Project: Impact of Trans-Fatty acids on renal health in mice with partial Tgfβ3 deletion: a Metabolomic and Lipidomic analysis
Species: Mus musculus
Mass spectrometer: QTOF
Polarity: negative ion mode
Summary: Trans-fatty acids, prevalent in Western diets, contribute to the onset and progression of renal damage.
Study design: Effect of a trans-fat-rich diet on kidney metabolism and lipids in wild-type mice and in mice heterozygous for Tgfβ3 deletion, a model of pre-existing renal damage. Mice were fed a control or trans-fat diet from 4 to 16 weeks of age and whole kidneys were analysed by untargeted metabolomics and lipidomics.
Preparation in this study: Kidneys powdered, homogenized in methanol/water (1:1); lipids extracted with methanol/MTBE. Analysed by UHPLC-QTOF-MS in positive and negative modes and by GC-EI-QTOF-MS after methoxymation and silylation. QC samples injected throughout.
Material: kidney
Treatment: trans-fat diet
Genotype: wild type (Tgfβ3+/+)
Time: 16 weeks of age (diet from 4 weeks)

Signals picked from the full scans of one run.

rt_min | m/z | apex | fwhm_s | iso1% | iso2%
15.92 | 923.581 | 3.1e3 | 31 | - | -
15.92 | 895.946 | 1.2e3 | 271 | - | -
15.92 | 131.897 | 1.1e3 | 22 | - | -
15.92 | 210.949 | 1.0e3 | 22 | - | -
15.92 | 104.929 | 1.0e3 | 15 | - | -
15.92 | 162.839 | 1.0e3 | 30 | - | -
15.94 | 1000.520 | 2.3e3 | 41 | 65 | -
15.94 | 846.456 | 1.8e3 | 21 | - | -
15.94 | 1015.712 | 1.0e3 | 11 | - | -
15.94 | 906.110 | 1.0e3 | 64 | - | -
15.96 | 980.129 | 1.9e3 | 113 | - | -
15.96 | 1042.670 | 1.5e3 | 16 | 71 | -
15.96 | 239.904 | 1.1e3 | 58 | - | -
15.96 | 397.226 | 1.0e3 | 44 | - | -
15.97 | 974.136 | 1.1e3 | 26 | - | -
15.99 | 704.554 | 9.7e2 | 18 | - | -
16.01 | 950.153 | 1.3e3 | 110 | - | -
16.01 | 845.452 | 1.1e3 | 16 | - | -
16.01 | 1044.507 | 9.8e2 | 29 | - | -
16.02 | 979.130 | 3.1e3 | 163 | - | -
16.02 | 815.600 | 2.7e3 | 44 | - | -
16.04 | 913.579 | 2.3e3 | 17 | 59 | 44
16.04 | 816.541 | 1.2e3 | 7 | - | -
16.06 | 607.040 | 2.9e3 | 333 | - | -
16.06 | 818.587 | 1.6e3 | 44 | - | -
16.06 | 718.539 | 1.5e3 | 13 | - | -
16.07 | 816.654 | 3.3e3 | 11 | 54 | -
16.07 | 889.120 | 1.2e3 | 360 | - | -
16.07 | 820.398 | 1.1e3 | 6 | - | -
16.07 | 858.603 | 9.9e2 | 23 | - | -
16.09 | 221.974 | 1.6e3 | 9 | - | -
16.09 | 894.083 | 1.1e3 | 118 | - | -
16.11 | 92.903 | 1.1e3 | 7 | - | -
16.12 | 907.586 | 2.0e3 | 34 | - | -
16.14 | 890.594 | 1.4e3 | 28 | - | -
16.14 | 1015.544 | 1.3e3 | 50 | - | -
16.14 | 874.135 | 1.2e3 | 207 | - | -
16.16 | 266.970 | 1.2e3 | 24 | - | -
16.19 | 754.476 | 2.1e3 | 18 | - | -
16.19 | 887.603 | 2.0e3 | 11 | - | -
16.19 | 1028.057 | 1.3e3 | 9 | 117 | -
16.19 | 118.943 | 1.0e3 | 12 | - | -
16.21 | 1005.054 | 2.6e3 | 13 | 130 | -
16.21 | 307.969 | 1.3e3 | 33 | - | -
16.21 | 831.093 | 1.2e3 | 96 | - | -
16.22 | 853.644 | 2.0e3 | 40 | - | -
16.24 | 762.370 | 3.4e3 | 24 | 50 | 67
16.24 | 796.398 | 2.3e3 | 15 | 56 | 45
16.24 | 946.585 | 1.7e3 | 22 | 71 | -
16.24 | 1006.545 | 1.1e3 | 8 | - | -
16.26 | 727.474 | 2.2e3 | 22 | 54 | -
16.26 | 806.426 | 1.8e3 | 15 | 64 | -
16.26 | 786.369 | 1.5e3 | 14 | - | -
16.26 | 397.227 | 1.0e3 | 46 | - | -
16.26 | 281.984 | 1.0e3 | 6 | - | -
16.26 | 371.004 | 9.9e2 | 33 | - | -
16.27 | 783.430 | 2.4e3 | 20 | 47 | -
16.27 | 126.936 | 1.1e3 | 18 | - | -
16.27 | 739.496 | 1.0e3 | 11 | - | -
16.29 | 768.447 | 1.9e3 | 20 | 57 | -
16.29 | 777.474 | 1.5e3 | 13 | - | -
16.29 | 826.640 | 1.4e3 | 16 | - | -
16.29 | 978.516 | 1.4e3 | 62 | - | -
16.29 | 965.136 | 1.2e3 | 115 | - | -
16.29 | 888.606 | 1.0e3 | 8 | - | -
16.31 | 1152.761 | 1.6e3 | 12 | 73 | -
16.31 | 937.523 | 1.1e3 | 9 | - | -
16.31 | 968.550 | 1.1e3 | 44 | - | -
16.32 | 871.610 | 1.3e3 | 21 | - | -
16.32 | 948.578 | 1.1e3 | 16 | - | -
16.32 | 188.948 | 1.0e3 | 9 | - | -
16.34 | 989.465 | 1.3e3 | 13 | - | -
16.36 | 923.483 | 1.1e3 | 9 | 83 | -
16.37 | 815.101 | 1.3e3 | 270 | - | -
16.37 | 938.520 | 1.1e3 | 7 | - | -
16.39 | 218.884 | 1.3e3 | 41 | - | -
16.39 | 336.860 | 9.8e2 | 16 | - | -
16.42 | 910.517 | 2.3e3 | 19 | 54 | -
16.42 | 987.457 | 1.3e3 | 9 | - | -
16.42 | 969.102 | 1.3e3 | 147 | - | -
16.42 | 905.495 | 1.0e3 | 13 | - | -
16.42 | 398.034 | 1.0e3 | 5 | - | -
16.44 | 966.101 | 2.9e3 | 126 | - | -
16.44 | 1175.775 | 2.9e3 | 10 | 78 | 37
16.44 | 988.462 | 2.2e3 | 18 | - | -
16.44 | 860.542 | 1.7e3 | 6 | 79 | -
16.44 | 938.488 | 1.5e3 | 15 | - | -
16.46 | 780.560 | 2.8e3 | 23 | 55 | -
16.46 | 936.524 | 1.6e3 | 48 | - | -
16.46 | 175.910 | 1.1e3 | 141 | - | -
16.46 | 170.870 | 1.0e3 | 33 | - | -
16.47 | 631.494 | 2.3e3 | 13 | 46 | -
16.47 | 967.546 | 1.5e3 | 65 | - | -
16.47 | 267.934 | 1.1e3 | 6 | - | -
16.49 | 1037.155 | 2.6e3 | 189 | - | -
16.51 | 662.572 | 2.6e3 | 13 | 42 | -
16.51 | 874.583 | 1.6e3 | 16 | - | -
16.51 | 858.523 | 1.1e3 | 29 | - | -
16.52 | 327.184 | 1.0e3 | 31 | - | -
16.54 | 846.667 | 2.1e3 | 11 | 67 | -
16.54 | 937.475 | 1.2e3 | 13 | - | -
16.54 | 933.469 | 1.1e3 | 28 | - | -
16.54 | 761.490 | 1.1e3 | 9 | - | -
16.56 | 172.866 | 1.1e3 | 27 | - | -
16.57 | 964.461 | 1.8e3 | 20 | - | -
16.57 | 924.586 | 1.4e3 | 88 | - | -
16.57 | 730.573 | 1.2e3 | 35 | - | -
16.57 | 852.655 | 1.1e3 | 7 | - | -
16.57 | 937.521 | 1.1e3 | 13 | - | -
16.59 | 890.478 | 1.1e3 | 15 | - | -
16.59 | 963.458 | 1.1e3 | 14 | - | -
16.61 | 886.524 | 1.8e3 | 17 | - | -
16.62 | 874.599 | 2.1e3 | 14 | 51 | -
16.62 | 967.105 | 2.0e3 | 125 | - | -
16.62 | 1024.170 | 1.6e3 | 167 | - | -
16.62 | 172.909 | 1.3e3 | 144 | - | -
16.62 | 888.468 | 1.1e3 | 24 | 90 | -
16.64 | 990.709 | 1.2e3 | 15 | 80 | -
16.64 | 872.477 | 1.1e3 | 25 | - | -
16.64 | 965.467 | 1.1e3 | 15 | 75 | -
16.64 | 970.100 | 1.0e3 | 70 | - | -
16.66 | 748.398 | 2.5e3 | 16 | 40 | -
16.66 | 1022.174 | 2.0e3 | 190 | - | -
16.67 | 1038.153 | 2.5e3 | 186 | - | -
16.67 | 729.473 | 2.2e3 | 13 | - | -
16.67 | 793.599 | 1.8e3 | 18 | - | -
16.67 | 738.370 | 1.4e3 | 17 | - | -
16.67 | 336.859 | 1.1e3 | 11 | - | -
16.69 | 740.368 | 1.4e3 | 11 | - | -
16.69 | 267.971 | 1.0e3 | 15 | - | -
16.71 | 750.396 | 1.1e3 | 11 | - | -
16.72 | 948.590 | 1.1e3 | 47 | - | -
16.74 | 728.554 | 3.2e3 | 31 | 35 | -
16.74 | 874.585 | 1.0e3 | 16 | - | -
16.76 | 758.426 | 1.9e3 | 15 | 54 | -
16.76 | 844.650 | 1.8e3 | 15 | 71 | -
16.76 | 765.513 | 1.3e3 | 18 | - | -
16.76 | 190.888 | 1.2e3 | 60 | - | -
16.77 | 753.558 | 2.9e3 | 35 | - | -
16.77 | 201.896 | 1.1e3 | 192 | - | -
16.77 | 1024.659 | 1.1e3 | 14 | - | -
16.79 | 785.436 | 1.3e3 | 18 | - | -
16.79 | 242.943 | 1.0e3 | 10 | - | -
16.81 | 1032.719 | 1.5e3 | 14 | 74 | -
16.81 | 754.493 | 1.2e3 | 17 | - | -
16.81 | 248.964 | 1.0e3 | 29 | - | -
16.82 | 794.462 | 2.2e3 | 19 | 48 | -
16.84 | 754.563 | 1.2e3 | 9 | - | -
16.86 | 968.102 | 1.9e3 | 138 | - | -
16.86 | 751.494 | 1.0e3 | 8 | - | -
16.87 | 906.609 | 1.5e3 | 22 | - | -
16.87 | 876.678 | 1.2e3 | 11 | - | -
16.89 | 803.488 | 3.0e3 | 13 | 60 | -
16.89 | 812.385 | 2.6e3 | 17 | 55 | 74
16.89 | 753.490 | 2.4e3 | 19 | - | -
16.89 | 777.489 | 1.4e3 | 16 | - | -
16.89 | 1016.724 | 1.1e3 | 10 | - | -
16.89 | 142.993 | 1.1e3 | 11 | - | -
16.89 | 129.936 | 1.0e3 | 10 | - | -
16.89 | 801.562 | 1.0e3 | 22 | - | -
16.91 | 638.573 | 3.1e3 | 12 | 52 | -
16.91 | 801.416 | 1.8e3 | 21 | - | -
16.91 | 818.462 | 1.7e3 | 12 | - | -
16.91 | 835.621 | 1.7e3 | 71 | - | -
16.91 | 281.985 | 1.0e3 | 16 | - | -
16.91 | 92.902 | 9.8e2 | 56 | - | -
16.92 | 810.445 | 1.5e3 | 19 | - | -
16.92 | 737.491 | 1.4e3 | 7 | - | -
16.92 | 336.858 | 1.1e3 | 10 | - | -
16.94 | 800.559 | 1.6e3 | 29 | - | -
16.94 | 978.537 | 1.3e3 | 36 | - | -
16.94 | 307.969 | 1.1e3 | 43 | - | -
16.96 | 688.588 | 1.6e3 | 15 | 48 | -
16.96 | 327.184 | 1.1e3 | 28 | - | -
16.97 | 1036.155 | 3.2e3 | 198 | - | -
16.97 | 218.884 | 1.4e3 | 7 | - | -
16.97 | 226.998 | 1.1e3 | 11 | - | -
16.97 | 382.988 | 1.0e3 | 28 | - | -
16.97 | 118.943 | 1.0e3 | 31 | - | -
16.97 | 875.137 | 9.9e2 | 60 | - | -
16.99 | 901.597 | 1.7e3 | 34 | - | -
16.99 | 974.567 | 1.5e3 | 39 | 96 | -
17.01 | 898.631 | 1.6e3 | 38 | - | -
17.02 | 905.620 | 2.4e3 | 25 | - | -
17.02 | 110.983 | 1.2e3 | 31 | - | -
17.02 | 1009.553 | 1.1e3 | 44 | - | -
17.04 | 1023.175 | 1.8e3 | 152 | - | -
17.04 | 932.598 | 1.3e3 | 45 | 58 | -
17.04 | 207.973 | 1.3e3 | 28 | - | -
17.06 | 976.572 | 9.8e2 | 20 | - | -
17.07 | 816.612 | 3.5e3 | 56 | - | -
17.07 | 608.038 | 2.0e3 | 335 | - | -
17.07 | 892.089 | 1.3e3 | 182 | 66 | -
17.07 | 746.045 | 1.1e3 | 47 | - | -
17.09 | 900.594 | 2.9e3 | 40 | - | -
17.09 | 702.544 | 2.4e3 | 19 | 44 | -
17.09 | 682.057 | 2.0e3 | 269 | - | -
17.09 | 368.006 | 1.1e3 | 44 | - | -
17.11 | 350.862 | 1.1e3 | 56 | - | -
17.11 | 1010.550 | 1.1e3 | 40 | - | -
17.12 | 325.005 | 1.1e3 | 23 | - | -
17.12 | 336.869 | 1.0e3 | 15 | - | -
17.14 | 849.669 | 3.3e3 | 26 | 64 | -
17.14 | 770.569 | 2.7e3 | 27 | - | -
17.14 | 897.631 | 2.6e3 | 34 | - | -
17.14 | 968.568 | 9.8e2 | 35 | - | -
17.16 | 481.973 | 1.2e3 | 226 | - | -
17.16 | 248.884 | 1.1e3 | 8 | - | -
17.17 | 672.027 | 1.1e3 | 51 | - | -
17.17 | 369.012 | 1.1e3 | 68 | - | -
17.17 | 184.887 | 1.0e3 | 35 | - | -
17.19 | 533.021 | 3.5e3 | 364 | - | -
17.19 | 771.572 | 1.7e3 | 24 | - | -
17.19 | 960.596 | 1.3e3 | 26 | - | -
17.21 | 255.943 | 1.3e3 | 72 | - | -
17.22 | 248.964 | 1.2e3 | 46 | - | -
17.22 | 330.952 | 1.2e3 | 18 | - | -
17.22 | 131.897 | 1.0e3 | 18 | - | -
17.26 | 760.433 | 2.1e3 | 17 | - | -
17.26 | 770.464 | 1.8e3 | 17 | 45 | -
17.26 | 818.642 | 1.5e3 | 36 | - | -
17.26 | 592.051 | 1.3e3 | 119 | - | -
17.26 | 243.890 | 1.3e3 | 317 | - | -
17.26 | 847.654 | 1.3e3 | 31 | 72 | -
17.26 | 190.888 | 1.1e3 | 35 | - | -
17.27 | 882.617 | 2.7e3 | 121 | - | -
17.27 | 729.490 | 2.0e3 | 17 | 50 | -
17.27 | 685.562 | 1.4e3 | 22 | - | -
17.27 | 741.510 | 1.1e3 | 12 | - | -
17.27 | 772.582 | 9.8e2 | 20 | - | -
17.29 | 199.900 | 2.4e3 | 296 | - | -
17.29 | 331.983 | 1.1e3 | 12 | - | -
17.29 | 336.859 | 1.1e3 | 5 | - | -
17.31 | 817.633 | 3.0e3 | 41 | - | -
17.31 | 844.547 | 1.7e3 | 21 | - | -
17.31 | 922.488 | 1.2e3 | 18 | - | -
17.31 | 761.437 | 1.0e3 | 11 | - | -
17.32 | 921.482 | 1.1e3 | 13 | - | -
17.32 | 144.959 | 1.0e3 | 17 | - | -
17.34 | 1001.587 | 1.1e3 | 34 | - | -
17.36 | 845.550 | 1.2e3 | 9 | - | -
17.37 | 1039.152 | 1.6e3 | 166 | - | -
17.37 | 1029.122 | 1.3e3 | 86 | - | -
17.39 | 744.049 | 1.5e3 | 407 | - | -
17.39 | 281.951 | 1.1e3 | 10 | - | -
17.39 | 324.892 | 1.0e3 | 62 | - | -
17.41 | 1027.126 | 1.6e3 | 99 | - | -
17.41 | 336.867 | 1.4e3 | 11 | - | -
17.42 | 924.649 | 1.3e3 | 42 | - | -
17.44 | 401.975 | 1.1e3 | 14 | - | -
17.44 | 266.968 | 1.0e3 | 45 | - | -
17.44 | 1000.582 | 1.0e3 | 36 | - | -
17.44 | 188.948 | 9.8e2 | 20 | - | -
17.46 | 824.429 | 1.1e3 | 15 | - | -
17.46 | 168.990 | 9.9e2 | 9 | - | -
17.46 | 305.864 | 9.9e2 | 8 | - | -
17.51 | 1030.117 | 1.1e3 | 48 | - | -
17.51 | 814.402 | 1.0e3 | 7 | - | -
17.51 | 671.030 | 9.7e2 | 7 | - | -
17.52 | 456.007 | 1.3e3 | 74 | - | -
17.52 | 429.048 | 1.2e3 | 56 | - | -
17.54 | 753.477 | 2.0e3 | 13 | 43 | -
17.54 | 255.010 | 1.8e3 | 319 | - | -
17.54 | 876.687 | 1.5e3 | 34 | - | -
17.54 | 952.110 | 1.2e3 | 116 | 88 | -
17.54 | 467.917 | 1.1e3 | 45 | - | -
17.54 | 681.579 | 1.1e3 | 12 | - | -
17.54 | 188.933 | 1.0e3 | 24 | - | -
17.54 | 398.034 | 1.0e3 | 57 | - | -
17.56 | 110.983 | 1.1e3 | 4 | - | -
17.56 | 144.958 | 9.8e2 | 10 | - | -
17.56 | 342.844 | 9.8e2 | 65 | - | -
17.57 | 221.975 | 1.5e3 | 7 | - | -
17.57 | 353.860 | 1.0e3 | 34 | - | -
17.57 | 236.969 | 9.9e2 | 20 | - | -
17.59 | 764.511 | 3.0e3 | 13 | 34 | -
17.59 | 923.646 | 2.0e3 | 38 | - | -
17.59 | 448.977 | 1.2e3 | 56 | - | -
17.59 | 890.691 | 1.1e3 | 12 | 71 | -
17.61 | 875.685 | 2.6e3 | 31 | - | -
17.61 | 1026.128 | 1.8e3 | 196 | - | -
17.61 | 449.972 | 1.7e3 | 57 | - | -
17.61 | 444.017 | 1.6e3 | 122 | - | -
17.61 | 368.006 | 1.3e3 | 28 | - | -
17.61 | 523.989 | 1.2e3 | 44 | - | -
17.61 | 377.949 | 1.1e3 | 37 | - | -
17.62 | 876.623 | 2.2e3 | 15 | 52 | -
17.62 | 430.009 | 1.9e3 | 261 | - | -
17.62 | 330.953 | 1.7e3 | 20 | - | -
17.62 | 329.958 | 1.2e3 | 45 | - | -
17.64 | 684.615 | 1.8e3 | 13 | 64 | -
17.64 | 598.008 | 1.2e3 | 53 | - | -
17.64 | 451.969 | 1.1e3 | 47 | - | -
17.64 | 954.105 | 1.0e3 | 71 | - | -
17.66 | 848.430 | 3.0e3 | 11 | 54 | 49
17.66 | 1040.129 | 2.1e3 | 199 | - | -
17.66 | 1028.123 | 1.8e3 | 109 | - | -
17.66 | 1043.121 | 1.5e3 | 168 | 77 | -
17.66 | 356.029 | 1.4e3 | 114 | - | -
17.66 | 376.950 | 1.2e3 | 46 | - | -
17.67 | 858.623 | 3.4e3 | 45 | - | -
17.67 | 858.458 | 2.4e3 | 11 | 57 | -
17.67 | 838.401 | 1.6e3 | 9 | 57 | 83
17.67 | 829.505 | 1.4e3 | 9 | - | -
17.67 | 1070.701 | 1.1e3 | 7 | - | -
17.69 | 1103.140 | 1.1e3 | 29 | - | -
17.72 | 218.884 | 1.5e3 | 9 | - | -
17.72 | 818.069 | 1.3e3 | 225 | - | -
17.74 | 730.570 | 1.5e3 | 25 | - | -
17.74 | 768.531 | 1.1e3 | 10 | - | -
17.74 | 158.939 | 9.8e2 | 59 | - | -
17.76 | 1042.122 | 2.0e3 | 171 | - | -
17.76 | 883.623 | 1.3e3 | 113 | - | -
17.76 | 188.887 | 1.1e3 | 8 | - | -
17.76 | 737.593 | 1.0e3 | 18 | - | -
17.77 | 786.446 | 3.4e3 | 18 | 47 | -
17.77 | 755.505 | 3.3e3 | 21 | 45 | -
17.77 | 859.626 | 1.8e3 | 42 | - | -
17.77 | 1180.793 | 1.0e3 | 9 | - | -
17.77 | 322.887 | 1.0e3 | 18 | - | -
17.79 | 353.202 | 2.0e3 | 737 | - | -
17.79 | 353.860 | 1.3e3 | 53 | - | -
17.81 | 118.980 | 1.2e3 | 12 | - | -
17.81 | 202.931 | 1.2e3 | 71 | - | -
17.81 | 765.422 | 1.2e3 | 12 | - | -
17.82 | 796.478 | 2.9e3 | 20 | 48 | -
17.82 | 789.424 | 1.9e3 | 14 | - | -
17.82 | 707.594 | 1.1e3 | 16 | - | -
17.82 | 267.935 | 1.1e3 | 100 | - | -
17.82 | 117.933 | 1.1e3 | 7 | - | -
17.82 | 783.420 | 9.9e2 | 7 | - | -
17.84 | 788.435 | 1.9e3 | 15 | - | -
17.84 | 838.479 | 1.3e3 | 11 | - | -
17.84 | 689.536 | 1.3e3 | 13 | - | -
17.84 | 98.938 | 1.0e3 | 23 | - | -
17.86 | 854.671 | 3.5e3 | 14 | - | -
17.86 | 777.509 | 1.8e3 | 13 | - | -
17.86 | 787.435 | 1.6e3 | 8 | - | -
17.86 | 935.391 | 1.5e3 | 12 | 58 | -
17.86 | 848.510 | 1.4e3 | 12 | 55 | -
17.86 | 822.433 | 1.3e3 | 14 | - | -
17.86 | 832.461 | 1.2e3 | 13 | - | -
17.86 | 313.078 | 1.2e3 | 42 | - | -
17.87 | 1053.149 | 2.7e3 | 162 | - | -
17.87 | 753.506 | 1.5e3 | 15 | - | -
17.87 | 806.370 | 1.2e3 | 12 | - | -
17.87 | 350.862 | 1.1e3 | 37 | - | -
17.89 | 166.866 | 1.4e3 | 308 | - | -
17.89 | 177.956 | 1.2e3 | 125 | - | -
17.89 | 804.373 | 1.1e3 | 9 | - | -
17.89 | 103.950 | 9.8e2 | 24 | - | -
17.91 | 297.047 | 1.5e3 | 38 | - | -
17.91 | 281.955 | 1.0e3 | 16 | - | -
17.92 | 344.862 | 9.8e2 | 10 | - | -
17.94 | 710.631 | 1.4e3 | 19 | - | -
17.96 | 780.585 | 1.7e3 | 51 | - | -
17.96 | 803.574 | 1.2e3 | 24 | - | -
17.96 | 126.936 | 9.9e2 | 17 | - | -
17.97 | 1054.147 | 1.6e3 | 176 | - | -
17.97 | 909.640 | 1.3e3 | 29 | - | -
17.99 | 1041.126 | 1.8e3 | 207 | - | -
17.99 | 974.613 | 1.1e3 | 16 | - | -
18.01 | 874.696 | 1.9e3 | 17 | - | -
18.01 | 336.870 | 1.2e3 | 11 | - | -
18.01 | 442.974 | 1.2e3 | 21 | - | -
18.01 | 978.590 | 1.1e3 | 30 | - | -
18.01 | 431.978 | 1.0e3 | 29 | - | -
18.02 | 395.982 | 1.2e3 | 118 | - | -
18.02 | 239.904 | 1.1e3 | 26 | - | -
18.02 | 188.934 | 1.0e3 | 10 | - | -
18.04 | 340.203 | 1.2e3 | 318 | - | -
18.04 | 110.983 | 1.0e3 | 9 | - | -
18.06 | 962.602 | 1.2e3 | 27 | - | -
18.06 | 905.112 | 1.2e3 | 25 | - | -
18.07 | 1018.739 | 2.6e3 | 15 | 59 | -
18.07 | 976.582 | 2.5e3 | 23 | 94 | -
18.07 | 754.575 | 1.9e3 | 29 | - | -
18.07 | 967.633 | 1.3e3 | 32 | 62 | -
18.07 | 867.630 | 1.2e3 | 99 | - | -
18.07 | 979.590 | 1.1e3 | 17 | - | -
18.07 | 863.683 | 1.1e3 | 12 | - | -
18.09 | 771.638 | 1.1e3 | 24 | - | -
18.11 | 336.860 | 1.8e3 | 36 | - | -
18.11 | 652.081 | 1.0e3 | 48 | - | -
18.14 | 793.614 | 1.6e3 | 47 | - | -
18.14 | 1097.193 | 1.5e3 | 198 | - | -
18.14 | 158.939 | 1.2e3 | 64 | - | -
18.14 | 187.941 | 9.8e2 | 40 | - | -
18.16 | 100.953 | 2.2e3 | 159 | - | -
18.17 | 755.578 | 1.1e3 | 23 | - | -
18.17 | 816.098 | 1.0e3 | 40 | - | -
18.19 | 327.184 | 1.0e3 | 52 | - | -
18.19 | 149.907 | 9.8e2 | 37 | - | -
18.21 | 110.982 | 1.0e3 | 34 | - | -
18.21 | 325.005 | 9.8e2 | 19 | - | -
18.22 | 872.682 | 1.1e3 | 8 | 81 | -
18.26 | 966.101 | 1.7e3 | 13 | - | -
18.26 | 340.856 | 1.0e3 | 31 | - | -
18.26 | 117.934 | 1.0e3 | 22 | - | -
18.26 | 382.989 | 1.0e3 | 27 | - | -
